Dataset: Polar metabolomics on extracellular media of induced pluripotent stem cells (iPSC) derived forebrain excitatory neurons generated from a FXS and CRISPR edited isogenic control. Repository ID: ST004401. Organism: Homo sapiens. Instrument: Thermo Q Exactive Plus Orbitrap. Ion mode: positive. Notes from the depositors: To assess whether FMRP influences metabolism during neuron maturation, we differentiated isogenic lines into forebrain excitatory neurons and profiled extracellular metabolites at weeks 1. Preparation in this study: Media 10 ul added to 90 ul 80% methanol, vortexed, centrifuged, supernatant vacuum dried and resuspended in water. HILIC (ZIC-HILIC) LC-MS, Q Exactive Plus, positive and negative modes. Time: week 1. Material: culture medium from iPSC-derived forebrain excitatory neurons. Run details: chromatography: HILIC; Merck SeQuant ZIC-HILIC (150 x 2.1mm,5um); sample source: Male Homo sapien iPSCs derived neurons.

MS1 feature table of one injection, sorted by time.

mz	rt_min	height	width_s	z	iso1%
157.988	2.63	4.9e4	6	-	-
105.074	2.63	4.6e4	17	-	-
229.154	2.63	4.6e4	20	-	-
105.070	2.63	4.4e4	16	-	-
135.053	2.63	4.4e4	17	-	-
83.061	2.66	4.7e5	34	-	-
136.056	2.66	1.0e5	16	-	-
157.097	2.66	9.6e4	33	-	-
318.077	2.66	6.9e4	36	-	-
159.149	2.66	6.7e4	88	-	-
229.089	2.66	6.0e4	17	-	-
399.843	2.66	5.7e4	40	-	-
227.175	2.66	5.5e4	19	-	-
98.983	2.66	5.2e4	10	-	-
335.131	2.66	4.8e4	16	-	-
160.076	2.68	4.1e5	11	-	-
330.060	2.68	3.3e5	52	-	-
340.152	2.68	2.1e5	19	-	-
152.082	2.68	2.0e5	85	-	-
129.102	2.68	1.8e5	162	-	-
118.082	2.68	9.6e4	29	-	-
302.103	2.68	9.2e4	23	-	-
170.165	2.68	8.4e4	43	-	-
400.027	2.68	7.1e4	22	-	-
162.112	2.68	6.3e4	29	-	-
194.067	2.68	6.1e4	14	-	-
151.062	2.68	5.9e4	23	-	-
186.087	2.68	5.7e4	16	-	-
160.133	2.68	5.2e4	17	-	-
163.075	2.68	4.2e4	13	-	-
232.154	2.68	4.1e4	9	-	-
175.090	2.68	3.7e4	17	-	-
400.080	2.70	4.0e5	42	-	-
800.198	2.70	2.2e5	40	1	33
403.110	2.70	1.7e5	50	-	-
821.177	2.73	4.0e5	47	1	41
400.145	2.73	1.1e5	19	-	-
423.182	2.73	6.8e4	53	-	-
207.018	2.73	6.1e4	34	-	-
174.055	2.73	6.0e4	26	-	-
227.103	2.73	4.6e4	17	-	-
104.037	2.73	4.6e4	10	-	-
111.044	2.73	4.3e4	23	-	-
151.073	2.73	4.3e4	10	-	-
167.118	2.75	7.9e4	58	-	-
193.142	2.75	4.1e4	13	-	-
185.092	2.75	4.0e4	9	-	-
177.077	2.78	6.0e4	17	-	-
160.097	2.78	5.7e4	39	-	-
388.341	2.78	5.1e4	17	-	-
208.104	2.78	4.4e4	9	-	-
124.059	2.78	3.8e4	10	-	-
265.047	2.80	2.8e5	6	-	-
241.154	2.80	1.7e5	49	-	-
249.134	2.80	7.4e4	26	-	-
133.076	2.80	6.8e4	35	-	-
149.071	2.80	5.5e4	29	-	-
184.108	2.80	4.9e4	76	-	-
111.075	2.80	4.2e4	12	-	-
98.984	2.80	4.1e4	29	-	-
132.081	2.80	4.0e4	12	-	-
126.077	2.82	1.1e5	7	-	-
214.099	2.82	1.0e5	36	-	-
208.110	2.82	9.8e4	19	-	-
178.114	2.82	8.3e4	17	-	-
142.123	2.82	7.5e4	39	-	-
122.081	2.82	7.4e4	33	-	-
147.055	2.82	6.5e4	58	-	-
209.128	2.82	6.2e4	105	-	-
251.054	2.82	5.9e4	17	-	-
85.040	2.82	5.3e4	10	-	-
168.123	2.82	4.8e4	13	-	-
254.175	2.82	4.6e4	12	-	-
192.124	2.82	4.5e4	12	-	-
149.074	2.82	4.3e4	22	-	-
95.086	2.82	4.1e4	17	-	-
151.097	2.85	3.7e5	19	-	-
125.071	2.85	3.3e5	37	-	-
175.087	2.85	3.2e5	19	-	-
222.116	2.85	1.8e5	35	-	-
206.095	2.85	1.5e5	49	-	-
129.066	2.85	1.1e5	143	-	-
89.060	2.85	1.1e5	16	-	-
152.057	2.85	8.9e4	20	-	-
248.078	2.85	7.6e4	86	-	-
175.144	2.85	5.7e4	32	-	-
252.123	2.85	5.5e4	9	-	-
221.074	2.85	4.8e4	13	-	-
302.124	2.85	3.9e4	12	-	-
100.076	2.87	2.0e5	85	-	-
360.128	2.87	1.6e5	24	-	-
202.072	2.87	7.9e4	40	-	-
424.089	2.87	5.5e4	27	-	-
71.049	2.87	4.9e4	26	-	-
157.076	2.87	4.8e4	13	-	-
400.355	2.87	4.7e4	19	-	-
224.101	2.90	1.6e5	17	-	-
178.114	2.90	1.1e5	9	-	-
137.071	2.90	1.1e5	72	-	-
242.284	2.90	8.7e4	17	-	-
98.097	2.90	7.6e4	36	-	-
165.102	2.90	7.1e4	20	-	-
82.066	2.90	4.1e4	13	-	-
214.144	2.92	1.2e5	27	-	-
183.088	2.92	4.7e4	10	-	-
96.064	2.92	4.5e4	13	-	-
171.186	2.94	1.6e5	26	-	-
206.139	2.94	9.5e4	19	-	-
182.190	2.94	7.0e4	71	-	-
173.079	2.94	6.8e4	17	-	-
198.124	2.94	6.2e4	10	-	-
197.129	2.94	5.5e4	16	-	-
199.108	2.94	5.4e4	103	-	-
73.312	2.94	5.3e4	13	-	-
161.071	2.94	4.9e4	7	-	-
71.048	2.94	4.6e4	32	-	-
87.100	2.94	3.9e4	14	-	-
103.087	2.97	5.7e4	56	-	-
171.138	2.97	5.5e4	12	-	-
171.109	2.97	5.2e4	22	-	-
196.108	2.97	4.5e4	10	-	-
186.124	2.99	1.2e5	37	-	-
121.076	2.99	7.8e4	97	-	-
259.190	2.99	7.4e4	133	-	-
118.069	2.99	6.4e4	14	-	-
283.165	2.99	4.8e4	30	-	-
71.049	2.99	4.5e4	16	-	-
116.053	2.99	4.3e4	10	-	-
126.078	3.02	4.1e5	17	-	-
155.069	3.02	9.2e4	20	-	-
113.091	3.02	8.0e4	113	-	-
131.082	3.02	6.9e4	52	-	-
160.062	3.02	6.2e4	32	-	-
158.060	3.02	5.7e4	17	-	-
314.180	3.02	4.7e4	17	-	-
214.108	3.02	4.4e4	9	-	-
180.088	3.02	3.9e4	19	-	-
224.123	3.04	1.6e5	12	-	-
208.110	3.04	6.9e4	36	-	-
178.086	3.04	5.3e4	16	-	-
134.064	3.04	5.3e4	17	-	-
127.062	3.04	5.3e4	14	-	-
170.129	3.04	5.3e4	33	-	-
229.088	3.04	4.3e4	9	-	-
206.154	3.04	4.2e4	17	-	-
133.097	3.04	3.6e4	12	-	-
167.154	3.06	8.7e4	79	-	-
140.107	3.06	7.2e4	69	-	-
248.114	3.06	6.7e4	70	-	-
239.106	3.06	5.7e4	9	-	-
151.073	3.06	5.3e4	98	-	-
133.101	3.06	4.6e4	62	-	-
137.107	3.06	4.6e4	22	-	-
215.094	3.06	4.3e4	24	-	-
197.103	3.06	4.3e4	13	-	-
226.121	3.09	1.0e5	9	-	-
99.075	3.09	8.0e4	95	-	-
132.056	3.09	6.0e4	121	-	-
187.098	3.09	4.2e4	61	-	-
107.061	3.11	3.6e5	92	-	-
139.123	3.11	2.2e5	156	-	-
99.092	3.11	1.6e5	153	-	-
181.108	3.11	1.5e5	35	-	-
187.116	3.11	1.3e5	50	-	-
241.986	3.11	6.5e4	43	-	-
309.147	3.11	6.2e4	10	-	-
182.048	3.14	1.8e5	12	-	-
365.207	3.14	1.3e5	95	-	-
146.060	3.14	8.1e4	20	-	-
315.112	3.14	6.3e4	19	-	-
129.139	3.14	5.9e4	14	-	-
132.089	3.14	5.3e4	22	-	-
225.123	3.14	5.2e4	19	-	-
104.037	3.14	4.9e4	22	-	-
178.109	3.16	2.2e5	26	-	-
373.099	3.16	1.1e5	50	-	-
88.113	3.16	6.6e4	59	-	-
776.139	3.16	5.6e4	14	-	-
302.124	3.16	4.8e4	17	-	-
149.096	3.16	3.5e4	9	-	-
196.119	3.18	2.9e5	23	-	-
79.022	3.18	2.3e5	14	-	-
123.050	3.18	1.9e5	6	-	-
123.048	3.18	9.7e4	10	-	-
174.113	3.18	9.3e4	50	-	-
207.018	3.18	8.0e4	49	-	-
438.057	3.18	6.9e4	45	-	-
353.207	3.18	6.5e4	40	-	-
128.090	3.18	6.3e4	39	-	-
166.123	3.18	5.9e4	46	-	-
112.040	3.18	5.9e4	114	-	-
118.123	3.18	5.5e4	19	-	-
156.981	3.18	5.3e4	16	-	-
341.117	3.18	4.8e4	17	-	-
91.055	3.21	4.6e5	50	-	-
202.180	3.21	3.0e5	146	1	15
176.118	3.21	1.7e5	23	-	-
119.061	3.21	1.7e5	16	-	-
400.183	3.21	8.2e4	16	-	-
257.149	3.21	7.5e4	85	-	-
123.099	3.21	6.5e4	13	-	-
133.079	3.21	5.7e4	36	-	-
259.107	3.21	5.2e4	29	-	-
173.129	3.21	4.5e4	73	-	-
220.108	3.23	2.8e5	23	-	-
843.159	3.23	2.7e5	53	1	43
633.171	3.23	2.0e5	55	-	-
235.119	3.23	1.8e5	19	-	-
318.120	3.23	5.3e4	50	-	-
237.134	3.23	4.8e4	19	-	-
205.091	3.23	4.6e4	13	-	-
156.138	3.23	4.3e4	50	-	-
164.082	3.26	1.5e5	36	-	-
204.066	3.26	1.3e5	76	-	-
260.149	3.26	9.4e4	24	-	-
250.107	3.26	7.7e4	26	-	-
72.045	3.26	6.3e4	43	-	-
171.138	3.26	5.6e4	9	-	-
80.050	3.28	3.3e5	16	-	-
190.107	3.28	2.9e5	65	-	-
96.045	3.28	1.8e5	35	-	-
118.082	3.28	9.8e4	35	-	-
89.071	3.28	8.7e4	111	-	-
185.128	3.28	8.5e4	72	-	-
106.053	3.28	8.4e4	55	-	-
160.133	3.28	6.6e4	46	-	-
318.077	3.28	6.0e4	19	-	-
194.104	3.28	5.7e4	24	-	-
200.165	3.28	5.0e4	9	-	-
194.129	3.28	4.5e4	17	-	-
238.199	3.28	3.8e4	27	-	-
208.104	3.28	3.6e4	11	-	-
123.051	3.30	3.2e5	11	-	-
123.060	3.30	2.7e5	14	-	-
123.066	3.30	1.2e5	7	-	-
119.086	3.30	1.2e5	147	-	-
428.275	3.30	1.1e5	56	-	-
84.056	3.30	9.7e4	91	-	-
176.035	3.30	7.5e4	65	-	-
202.144	3.30	6.4e4	26	-	-
240.170	3.30	5.3e4	11	-	-
123.011	3.30	5.1e4	10	-	-
147.076	3.30	4.6e4	29	-	-
197.128	3.30	4.4e4	25	-	-
254.175	3.30	4.4e4	9	-	-
118.099	3.30	3.0e4	16	-	-
178.114	3.35	2.0e5	17	-	-
97.040	3.35	1.6e5	19	-	-
210.196	3.35	1.4e5	49	-	-
321.167	3.35	8.4e4	38	-	-
172.170	3.35	4.9e4	29	-	-
100.087	3.35	4.8e4	26	-	-
154.061	3.35	3.5e4	29	-	-
148.097	3.38	1.6e5	32	-	-
218.103	3.38	9.9e4	108	-	-
206.093	3.38	9.3e4	35	-	-
110.097	3.38	8.0e4	119	-	-
206.067	3.38	5.4e4	43	-	-
183.113	3.38	5.4e4	33	-	-
182.118	3.38	4.3e4	14	-	-
168.090	3.38	4.2e4	9	-	-
105.074	3.38	3.5e4	12	-	-
444.066	3.40	1.8e5	65	-	-
216.123	3.40	1.8e5	25	-	-
288.155	3.40	1.1e5	33	-	-
170.118	3.40	9.6e4	30	-	-
121.051	3.40	4.4e4	13	-	-
219.124	3.40	4.2e4	14	-	-
122.060	3.40	4.1e4	11	-	-
187.108	3.40	4.0e4	20	-	-
194.067	3.40	3.7e4	10	-	-
250.093	3.42	3.1e5	29	-	-
204.088	3.42	2.8e5	117	-	-
130.086	3.42	2.4e5	33	-	-
158.118	3.42	2.0e5	160	-	-
119.049	3.42	1.7e5	48	-	-
232.083	3.42	7.5e4	78	-	-
120.066	3.42	6.2e4	26	-	-
399.027	3.42	5.5e4	17	-	-
130.050	3.42	4.8e4	23	-	-
177.088	3.42	4.6e4	26	-	-
102.055	3.42	4.5e4	30	-	-
264.157	3.42	3.7e4	13	-	-
85.040	3.42	3.5e4	19	-	-
196.133	3.45	9.6e4	56	-	-
152.107	3.45	5.0e4	68	-	-
222.149	3.45	4.4e4	23	-	-
253.128	3.45	4.1e4	13	-	-
71.061	3.45	3.0e4	12	-	-
263.096	3.47	2.1e5	16	1	22
226.012	3.47	8.5e4	68	-	-
200.128	3.47	5.0e4	25	-	-
184.097	3.50	1.1e5	33	-	-
252.048	3.50	5.2e4	22	-	-
246.170	3.50	5.0e4	29	-	-
239.106	3.50	4.6e4	13	-	-
194.137	3.50	3.2e4	13	-	-
178.115	3.52	2.0e5	39	-	-
197.103	3.52	1.8e5	23	-	-
178.116	3.52	1.7e5	12	-	-
180.138	3.52	1.5e5	71	-	-
149.071	3.52	1.1e5	19	-	-
178.133	3.52	8.3e4	26	-	-
96.064	3.52	5.2e4	96	-	-
178.102	3.52	4.4e4	10	-	-
196.108	3.52	3.6e4	10	-	-
178.199	3.52	3.5e4	10	-	-
140.082	3.54	3.4e5	81	-	-
178.131	3.54	1.7e5	61	-	-
177.139	3.54	1.4e5	55	-	-
100.051	3.54	7.6e4	93	-	-
195.113	3.54	5.4e4	39	-	-
165.102	3.54	5.3e4	91	-	-
295.202	3.54	5.2e4	23	-	-
107.049	3.54	5.1e4	26	-	-
141.077	3.54	5.0e4	49	-	-
153.113	3.57	4.3e4	12	-	-
202.922	3.57	3.3e4	14	-	-
303.123	3.59	1.5e5	30	-	-
171.138	3.59	4.3e4	59	-	-
184.181	3.59	3.9e4	14	-	-
123.075	3.59	3.8e4	10	-	-
150.128	3.62	1.6e5	72	-	-
187.144	3.62	4.7e4	54	-	-
254.175	3.62	3.9e4	13	-	-
124.041	3.62	3.0e4	10	-	-
222.112	3.64	8.6e4	41	-	-
116.082	3.64	6.0e4	124	-	-
136.067	3.64	4.8e4	10	-	-
163.133	3.64	4.7e4	12	-	-
159.100	3.64	4.4e4	59	-	-
132.081	3.67	4.5e4	33	-	-
188.164	3.69	2.8e5	23	-	-
87.056	3.69	2.0e5	88	-	-
134.081	3.69	1.1e5	14	-	-
158.986	3.69	6.1e4	77	-	-
104.037	3.69	4.6e4	20	-	-
388.342	3.69	4.2e4	19	-	-
182.092	3.71	7.4e4	146	-	-
174.077	3.71	5.6e4	65	-	-
169.986	3.71	4.4e4	25	-	-
93.045	3.74	1.1e5	16	-	-
187.108	3.74	4.8e4	28	-	-
248.114	3.74	3.9e4	12	-	-
170.087	3.76	4.1e5	16	-	-
274.055	3.76	9.3e4	14	-	-
170.010	3.76	7.2e4	10	-	-
215.077	3.76	5.4e4	17	-	-
295.202	3.76	4.9e4	14	-	-
154.050	3.76	3.7e4	42	-	-
196.078	3.79	2.3e5	14	-	-
106.087	3.79	1.7e5	113	-	-
139.087	3.79	1.5e5	147	-	-
118.082	3.79	1.0e5	35	-	-
246.134	3.79	9.3e4	26	-	-
96.081	3.79	9.2e4	30	-	-
91.095	3.79	8.9e4	110	-	-
252.025	3.79	4.6e4	29	-	-
192.077	3.79	3.8e4	28	-	-
85.077	3.81	2.8e5	126	-	-
171.078	3.81	2.7e5	16	-	-
84.081	3.81	2.5e5	136	-	-
106.065	3.81	1.1e5	13	-	-
142.098	3.81	9.8e4	71	-	-
213.160	3.81	8.7e4	153	-	-
180.113	3.81	6.6e4	127	-	-
164.107	3.81	5.5e4	80	-	-
347.141	3.81	5.4e4	10	-	-
71.061	3.81	5.3e4	13	-	-
179.081	3.81	4.2e4	26	-	-
160.087	3.81	3.1e4	10	-	-
92.037	3.83	4.3e5	198	-	-
131.086	3.83	3.4e5	160	-	-
102.128	3.83	2.5e5	100	-	-
227.122	3.83	1.6e5	29	-	-
143.082	3.83	1.5e5	153	-	-
161.096	3.83	9.6e4	62	-	-
153.077	3.83	8.2e4	94	-	-
183.149	3.83	8.2e4	13	-	-
296.051	3.83	6.6e4	55	-	-
195.081	3.83	6.4e4	13	-	-
416.373	3.83	6.1e4	127	-	-
129.055	3.83	6.0e4	45	-	-
222.149	3.83	5.4e4	12	-	-
186.944	3.83	4.6e4	64	-	-
206.109	3.83	4.5e4	10	-	-
163.087	3.83	4.3e4	32	-	-
173.082	3.83	4.1e4	13	-	-
101.071	3.86	3.9e5	134	-	-
163.098	3.86	3.2e5	119	-	-
203.121	3.86	2.6e5	6	-	-
144.102	3.86	2.2e5	129	-	-
170.060	3.86	1.5e5	14	-	-
157.134	3.86	1.3e5	106	-	-
191.085	3.86	1.1e5	7	-	-
229.155	3.86	1.1e5	35	-	-
163.112	3.86	1.0e5	75	-	-
193.097	3.86	9.5e4	17	-	-
170.154	3.86	8.3e4	12	-	-
165.139	3.86	7.9e4	58	-	-
